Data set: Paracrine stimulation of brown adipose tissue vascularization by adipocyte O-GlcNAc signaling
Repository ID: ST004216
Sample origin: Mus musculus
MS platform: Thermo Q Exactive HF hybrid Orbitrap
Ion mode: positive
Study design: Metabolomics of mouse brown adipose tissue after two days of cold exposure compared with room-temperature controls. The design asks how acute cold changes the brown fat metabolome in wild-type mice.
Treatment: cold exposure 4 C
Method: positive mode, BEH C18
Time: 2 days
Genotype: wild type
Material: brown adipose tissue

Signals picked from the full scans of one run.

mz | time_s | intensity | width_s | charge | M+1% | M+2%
337.2048 | 588 | 1.5e6 | 4 | 1 | 25 | -
691.4594 | 588 | 1.4e6 | 2 | - | - | -
321.2274 | 588 | 1.2e6 | 4 | - | - | -
614.4102 | 588 | 1.2e6 | 3 | - | - | -
561.4878 | 588 | 1.1e6 | 3 | 1 | 30 | -
319.2027 | 588 | 1.0e6 | 2 | - | - | -
583.4576 | 588 | 1.0e6 | 3 | 1 | 50 | -
333.1715 | 588 | 9.6e5 | 4 | - | - | -
283.2634 | 588 | 9.6e5 | 2 | - | - | -
111.1170 | 588 | 9.0e5 | 15 | - | - | -
97.1013 | 588 | 8.6e5 | 3 | - | - | -
366.1852 | 588 | 7.9e5 | 4 | - | - | -
167.1433 | 588 | 7.3e5 | 3 | - | - | -
155.1068 | 588 | 7.1e5 | 4 | - | - | -
125.1327 | 588 | 6.7e5 | 2 | - | - | -
337.2348 | 588 | 6.2e5 | 3 | - | - | -
365.1998 | 588 | 6.1e5 | 5 | - | - | -
354.3002 | 588 | 5.6e5 | 2 | - | - | -
463.2824 | 588 | 5.1e5 | 2 | - | - | -
189.1640 | 588 | 4.5e5 | 3 | - | - | -
147.1170 | 588 | 4.4e5 | 3 | - | - | -
123.1170 | 588 | 4.2e5 | 8 | - | - | -
105.0700 | 588 | 3.7e5 | 9 | - | - | -
200.1648 | 588 | 3.7e5 | 3 | - | - | -
239.2006 | 588 | 3.6e5 | 2 | - | - | -
211.1443 | 588 | 3.6e5 | 4 | - | - | -
520.3408 | 588 | 3.5e5 | 2 | - | - | -
221.2266 | 588 | 3.3e5 | 5 | - | - | -
137.0963 | 588 | 3.3e5 | 3 | - | - | -
104.1071 | 589 | 3.7e6 | 3 | - | - | -
211.1695 | 589 | 2.7e6 | 3 | - | - | -
338.3416 | 589 | 2.6e6 | 3 | 1 | 20 | -
193.1590 | 589 | 2.6e6 | 3 | - | - | -
245.2264 | 589 | 2.4e6 | 3 | 1 | 17 | -
175.1484 | 589 | 1.8e6 | 2 | - | - | -
330.2766 | 589 | 1.7e6 | 3 | - | - | -
226.1803 | 589 | 1.5e6 | 3 | - | - | -
95.0857 | 589 | 1.5e6 | 9 | - | - | -
225.1851 | 589 | 1.2e6 | 3 | - | - | -
179.1433 | 589 | 1.1e6 | 3 | - | - | -
